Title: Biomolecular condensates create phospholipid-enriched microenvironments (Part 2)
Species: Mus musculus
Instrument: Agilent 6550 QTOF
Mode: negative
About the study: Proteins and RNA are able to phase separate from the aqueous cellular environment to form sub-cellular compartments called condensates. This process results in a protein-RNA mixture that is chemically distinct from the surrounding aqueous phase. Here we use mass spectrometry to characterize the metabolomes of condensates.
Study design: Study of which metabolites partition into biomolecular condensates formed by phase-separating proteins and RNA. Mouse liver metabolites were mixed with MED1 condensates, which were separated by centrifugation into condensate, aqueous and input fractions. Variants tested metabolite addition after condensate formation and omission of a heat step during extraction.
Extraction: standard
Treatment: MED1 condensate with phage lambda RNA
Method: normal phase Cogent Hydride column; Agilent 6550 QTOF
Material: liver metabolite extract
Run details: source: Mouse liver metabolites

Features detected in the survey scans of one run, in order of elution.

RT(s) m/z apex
1579 894.834 9.4e3
1579 532.925 9.3e3
1579 438.979 8.6e3
1579 504.927 7.0e3
1579 73.029 6.3e3
1580 404.951 4.1e4
1580 502.928 2.3e4
1580 368.997 1.3e4
1580 698.882 1.3e4
1580 796.859 1.2e4
1580 343.056 1.1e4
1580 406.950 9.9e3
1580 602.903 7.0e3
1580 798.857 6.9e3
1581 600.905 1.6e4
1581 700.880 6.1e3
1583 682.908 3.5e3
1584 164.042 2.0e4
1584 179.002 1.6e4
1584 163.989 6.9e3
1584 810.909 5.5e3
1585 164.986 1.2e4
1585 44.997 1.1e4
1585 118.036 6.7e3
1585 178.005 6.5e3
1585 848.864 5.8e3
1585 204.994 4.9e3
1585 584.931 4.8e3
1586 103.024 2.1e4
1586 368.000 1.0e4
1586 161.047 7.0e3
1586 117.056 6.8e3
1586 115.040 6.6e3
1586 205.052 4.9e3
1587 772.953 1.2e4
1587 176.059 5.9e3
1587 129.056 5.5e3
1587 774.953 5.1e3
1588 734.997 1.7e4
1588 259.001 9.9e3
1588 230.988 9.3e3
1588 277.999 7.7e3
1588 177.056 7.4e3
1588 172.987 5.8e3
1588 736.997 5.7e3
1588 486.956 5.5e3
1589 162.044 1.9e4
1589 280.048 1.6e4
1589 147.031 1.5e4
1589 1065.045 5.9e3
1589 343.005 5.4e3
1590 697.041 2.6e4
1590 92.996 6.6e3
1590 168.012 6.2e3
1590 328.054 5.8e3
1591 388.980 1.0e4
1591 1027.087 7.2e3
1591 188.039 6.9e3
1591 268.015 6.9e3
1592 278.997 6.5e3
1593 719.023 9.5e3
1593 269.010 7.9e3
1594 189.020 1.2e4
1594 201.024 8.6e3
1594 115.921 7.4e3
1595 34.968 1.1e4
1595 225.003 6.8e3
1596 207.995 1.4e4
1596 202.999 7.7e3
1596 376.986 7.0e3
1597 191.018 1.7e4
1597 295.012 1.5e4
1598 351.047 1.9e4
1598 339.019 1.5e4
1598 338.021 7.0e3
1599 191.037 2.4e4
1599 681.067 1.5e4
1600 980.016 1.6e4
1600 989.130 1.5e4
1601 351.021 2.7e4
1601 320.061 1.1e4
1602 87.008 1.0e4
1602 358.037 8.1e3
1603 222.018 1.2e4
1603 278.048 1.0e4
1603 190.038 9.2e3
1603 202.999 8.3e3
1603 312.021 7.8e3
1604 332.042 2.1e4
1605 358.996 9.6e3
1605 215.067 8.7e3
1607 192.992 1.1e4
1607 298.006 1.1e4
1608 366.013 1.3e4
1608 644.114 9.4e3
1609 287.037 1.7e4
1609 333.039 1.3e4
1609 253.999 1.1e4
1610 88.988 8.3e3
1612 189.036 9.3e3
1614 209.992 9.9e3
1616 251.007 1.0e4
1618 120.035 1.7e4
1618 952.179 1.5e4
1620 973.157 1.9e4
1622 353.034 1.4e4
1622 323.003 1.2e4
1623 348.059 1.3e4
1624 161.020 1.1e4
1627 234.045 1.9e4
1627 289.032 1.7e4
1627 674.041 1.5e4
1627 253.999 1.1e4
1628 176.999 1.2e4
1629 189.021 1.1e4
1631 139.998 1.3e4
1631 210.988 1.1e4
1636 223.011 1.6e4
1639 190.020 1.4e4
1642 254.994 1.3e4
1643 316.044 1.2e4
1645 140.995 1.9e4
1646 215.042 1.3e4
1647 279.049 1.4e4
1650 142.994 1.5e4
1651 226.995 1.6e4
1656 294.984 1.3e4
1659 346.000 1.4e4
1660 132.014 1.9e4
1663 276.995 1.5e4
1668 142.994 1.3e4
1672 283.264 1.4e4
1675 391.008 1.5e4
1678 289.276 1.7e4
1678 353.034 1.4e4
1682 275.058 1.7e4
1684 957.183 1.6e4
1684 355.028 1.6e4
1685 234.026 1.7e4
1685 142.994 1.4e4
1686 345.999 1.4e4
1702 231.051 1.7e4
1708 355.028 1.6e4
1710 351.043 1.6e4
1711 289.274 1.9e4
1713 289.279 1.9e4
1714 391.009 1.6e4
1717 351.048 1.6e4
1718 407.091 1.7e4
1720 430.094 1.7e4
1729 117.020 1.8e4
